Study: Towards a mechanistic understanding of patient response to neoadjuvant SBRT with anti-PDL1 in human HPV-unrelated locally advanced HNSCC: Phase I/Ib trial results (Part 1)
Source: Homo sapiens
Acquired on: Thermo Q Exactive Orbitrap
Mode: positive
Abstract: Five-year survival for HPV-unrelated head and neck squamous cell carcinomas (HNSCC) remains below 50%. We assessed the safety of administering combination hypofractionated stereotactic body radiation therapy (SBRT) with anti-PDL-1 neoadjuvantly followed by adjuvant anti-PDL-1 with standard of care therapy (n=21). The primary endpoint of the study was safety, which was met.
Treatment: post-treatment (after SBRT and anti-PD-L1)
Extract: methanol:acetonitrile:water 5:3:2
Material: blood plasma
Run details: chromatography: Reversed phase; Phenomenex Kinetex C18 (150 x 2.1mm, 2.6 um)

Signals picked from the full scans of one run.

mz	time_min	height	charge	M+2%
247.096	1.96	5.3e4	-	-
87.092	1.96	5.1e4	-	-
256.190	1.96	4.8e4	-	-
392.228	1.96	4.8e4	-	-
516.316	1.96	4.7e4	-	-
745.556	1.96	4.5e4	-	-
366.264	1.96	4.4e4	-	-
198.017	1.96	4.3e4	-	-
473.146	1.96	4.3e4	-	-
170.118	1.96	4.2e4	-	-
799.667	1.96	4.2e4	-	-
183.010	1.96	4.1e4	-	-
514.358	1.96	4.0e4	-	-
724.527	1.96	3.9e4	-	-
160.097	1.96	3.9e4	-	-
345.191	1.96	3.8e4	-	-
143.107	1.96	3.8e4	-	-
118.032	1.96	3.7e4	-	-
780.553	1.97	3.4e5	-	-
342.264	1.97	2.7e5	1	-
731.606	1.97	1.8e5	-	-
146.980	1.97	1.6e5	-	-
812.671	1.97	1.1e5	-	-
664.454	1.97	8.8e4	-	-
297.167	1.97	6.5e4	-	-
828.538	1.97	5.6e4	-	-
205.122	1.97	5.3e4	-	-
631.193	1.97	4.3e4	-	-
717.589	1.97	3.6e4	-	-
162.076	1.97	3.3e4	-	-
227.200	1.97	6.0e4	-	-
209.154	1.97	4.7e4	-	-
594.312	1.98	9.1e4	-	-
193.122	1.98	7.6e4	-	-
214.180	1.98	7.1e4	-	-
770.566	1.98	4.0e4	-	-
301.285	1.98	4.0e4	-	-
731.540	1.98	3.6e4	-	-
749.588	1.98	2.7e5	-	-
744.553	1.98	9.5e4	-	-
